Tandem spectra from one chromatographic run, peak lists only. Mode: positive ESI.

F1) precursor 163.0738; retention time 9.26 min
strong (>30%): 163.0720 105.0358
medium (5-30%): 122.0962
weak (<5%): 148.0706

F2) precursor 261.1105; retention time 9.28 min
strong (>30%): 261.1092
medium (5-30%): 200.1709
weak (<5%): 236.0220 186.0214

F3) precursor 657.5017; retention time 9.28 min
strong (>30%): 657.5093
medium (5-30%): 655.5171
weak (<5%): 641.0233 617.5378 564.7289 542.7391 541.4427 422.3427 398.2543 394.2821 380.3085 376.2693 375.2484 339.2770 319.2413 309.2791 302.2289 301.1578 246.2167 225.1566 155.1013 113.0544

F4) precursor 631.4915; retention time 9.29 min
strong (>30%): 631.4868
medium (5-30%): 629.5643 629.5138 629.4611 616.4904 615.5069 615.4350 406.3758 354.2860 353.2781 339.2831 321.2569 310.1877 307.1822 302.2883 272.1369 171.0914
weak (<5%): 510.4636 351.2184 267.1484 190.1403 97.1032

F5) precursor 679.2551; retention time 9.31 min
strong (>30%): 365.1396 337.1035
medium (5-30%): 677.5524 677.5297 677.4650 676.6232 676.5157 676.4532 596.5643 543.4240 366.1362 356.2979 338.1092 307.2577 277.2220 265.2466 243.1027 173.1430 153.1269 128.0613 101.0685 95.0829

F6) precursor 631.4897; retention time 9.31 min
strong (>30%): 631.4817 629.4778
medium (5-30%): 629.3030 615.4918 514.4239 411.3517 354.2719 353.2632 340.2904 337.2687 337.0803 320.1694 287.1628 277.2212 275.1917 273.1572 251.1917 235.1621 207.1356 203.1852 197.1025 182.1934

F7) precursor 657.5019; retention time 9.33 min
strong (>30%): 657.5049
medium (5-30%): 655.5150 655.4822
weak (<5%): 654.5519 403.2509 391.2583 377.2801 375.2972 375.2425 347.3011 341.2876 339.2820 336.2659 320.2133 319.2260 301.2109 290.1781 282.2319 264.2757 261.2184 243.2032 215.1404

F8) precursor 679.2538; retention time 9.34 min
strong (>30%): 676.5131 365.1291 337.0997
medium (5-30%): 677.5701 677.5231 675.5256 675.4868 663.4326 596.4506 533.3815 407.3483 394.2665 393.2586 367.2675 367.1432 366.1335 365.0794 338.1064 264.2455 195.1491 156.1397 117.0904

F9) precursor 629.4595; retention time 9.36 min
strong (>30%): 629.4559
medium (5-30%): 627.5314 615.4752 597.4910 537.9774 373.2300 372.2034 363.2653 351.2526 347.2687 345.3427 317.2104 317.1752 277.2212 251.2173 227.1618 191.1413 179.1366 169.1256 145.1077 127.1031 99.0490

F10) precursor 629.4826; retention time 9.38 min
strong (>30%): 615.5050 277.2209
medium (5-30%): 627.4770 626.5593 615.4252 609.5112 375.2329 373.2593 373.2370 353.2624 339.2929 317.2035 283.2564 231.2173 207.1032 199.1564 193.1207 183.1371 163.0975 121.0908 111.1215 92.0550

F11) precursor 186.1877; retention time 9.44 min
strong (>30%): 186.1873
medium (5-30%): 179.9827 116.9538

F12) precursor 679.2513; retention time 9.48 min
strong (>30%): 365.1370 337.1056
medium (5-30%): 677.5821 677.5139 676.5811 676.5031 675.5024 546.3874 367.1310 366.1433 365.0548 338.1197 317.2412 297.2936 242.1058 221.1949 101.0575
weak (<5%): 546.3331 491.3625 399.2397 377.2942 271.2424

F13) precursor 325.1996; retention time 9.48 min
strong (>30%): 325.1971
medium (5-30%): 291.1977 269.1340 191.0716

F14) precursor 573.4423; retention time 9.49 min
strong (>30%): 573.4490 317.2111
medium (5-30%): 405.3479 318.2085 297.2211 295.2341 295.2021 286.2062 283.1426 282.2388 277.2134 265.2514 261.1090 237.1841 189.1096 189.0458 187.1452 184.1474 177.1268 163.1482 155.0947 147.1207

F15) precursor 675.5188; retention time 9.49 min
strong (>30%): 673.4756 545.3882 365.1341 337.1014
medium (5-30%): 658.4561 546.3732 408.3149 406.2267 391.2501 360.2617 354.2757 350.1987 335.2253 322.2417 309.2667 307.2587 233.1464 223.1172 211.0657 183.1207 138.0280 109.1041

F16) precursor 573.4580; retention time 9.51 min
strong (>30%): 459.3801 339.0925 319.2191 297.2401 279.2318 195.1365 183.1400
medium (5-30%): 441.3747 405.3685 365.1475 337.2919 337.0969 295.2307 277.2199 265.2531 261.1072 177.1266 161.1448 155.1048 127.0785 123.1210 113.0942

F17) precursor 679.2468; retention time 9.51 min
strong (>30%): 365.1370 337.1037
medium (5-30%): 677.5823 677.5084 676.5298 609.4001 366.1307 365.9987 365.0831 338.1045 337.0526 283.2613 223.1905
weak (<5%): 676.6062 546.4014 425.3440 393.3139 366.9850 365.0461 351.2597 339.3076 243.0835

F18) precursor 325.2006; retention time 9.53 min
strong (>30%): 325.1970
medium (5-30%): 322.9655 298.0418 254.0729 110.0737

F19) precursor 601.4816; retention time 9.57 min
strong (>30%): 601.4788
medium (5-30%): 599.4677 365.1371 319.2284 317.1944
weak (<5%): 599.8446 599.3361 599.3104 545.4980 365.1199 339.2803 338.1902 337.2538 321.2869 320.2007 309.2772 261.1119 215.1424 195.8927 187.1527 187.1367 161.1388

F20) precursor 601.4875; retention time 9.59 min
strong (>30%): 601.4868 599.4657
medium (5-30%): 545.4896 499.3744 420.7755 415.3764 411.3250 411.2296 365.1361 365.0665 337.2679 319.2319 317.2135 316.1883 309.1727 277.1393 261.1021 221.1705 175.1354 167.0737 161.1350 97.1060

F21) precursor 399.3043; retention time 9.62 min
strong (>30%): 399.3097
medium (5-30%): 397.2635 337.1067

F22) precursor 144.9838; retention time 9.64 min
strong (>30%): 144.9868 121.9665
medium (5-30%): 103.9596 89.9939

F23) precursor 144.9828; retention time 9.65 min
strong (>30%): 144.9805 121.9676
medium (5-30%): 134.9642 131.9437 122.9545 121.9486 119.9648 103.9574

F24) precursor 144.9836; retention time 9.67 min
strong (>30%): 144.9804 121.9664
medium (5-30%): 132.9705 131.9370 123.9714 117.9776 103.9538

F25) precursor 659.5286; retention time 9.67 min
strong (>30%): 657.5116
medium (5-30%): 657.4109 656.4801 636.8438 621.5558 617.9271 410.2922 409.6621 380.2706 377.2726 376.2977 375.2360 365.3065 365.2664 365.0837 320.2302 319.2194 311.2124 309.2902 291.1509 290.2136 215.0245

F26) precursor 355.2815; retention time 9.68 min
strong (>30%): 355.2831
medium (5-30%): 353.2597 340.2430 308.2817 285.1208 276.0049 257.0192 223.0977 218.0833 167.1467
weak (<5%): 299.3373

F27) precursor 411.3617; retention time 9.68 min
strong (>30%): 353.2438 338.3966 302.2869 197.1333 177.1454 161.0935 135.1183 109.1011
medium (5-30%): 165.9076 154.9327

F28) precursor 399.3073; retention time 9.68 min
strong (>30%): 399.3071
medium (5-30%): 397.3435 339.0985 315.2593 305.2588 148.0610

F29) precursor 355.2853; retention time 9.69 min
strong (>30%): 353.2707 261.1971 238.1077
medium (5-30%): 353.3838 343.7893

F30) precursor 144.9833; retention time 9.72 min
strong (>30%): 144.9807 121.9689

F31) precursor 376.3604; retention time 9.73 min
strong (>30%): 376.3586
medium (5-30%): 334.2740 319.3188 293.1958 207.0675

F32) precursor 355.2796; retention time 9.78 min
strong (>30%): 355.2813
medium (5-30%): 353.2668 336.3592
weak (<5%): 276.1947

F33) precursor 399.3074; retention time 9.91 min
strong (>30%): 399.3083
medium (5-30%): 362.3492 360.1345 355.3413 337.1106 337.0667 333.9953 295.1559 276.2724 262.1228 261.1022 249.2140 231.0870 226.9565 212.1330 204.1777 196.2153 184.8898 176.0299 153.1494 91.0565

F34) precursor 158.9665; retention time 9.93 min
strong (>30%): 158.9681 90.9784
medium (5-30%): 141.0961 90.9517

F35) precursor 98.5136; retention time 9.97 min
strong (>30%): 97.0090 90.9484 88.0058 87.0042 85.9033
medium (5-30%): 91.0637 88.9537 77.9962

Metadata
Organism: Homo sapiens
Acquired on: maXis
Preparation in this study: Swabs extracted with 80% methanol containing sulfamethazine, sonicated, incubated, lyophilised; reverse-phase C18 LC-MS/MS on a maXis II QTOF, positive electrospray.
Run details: treatment: decomposition of donor body outdoors; material: skin swab; extract: 80% methanol; clinical group: deceased; method: reverse phase C18, positive ESI, maXis II
Project: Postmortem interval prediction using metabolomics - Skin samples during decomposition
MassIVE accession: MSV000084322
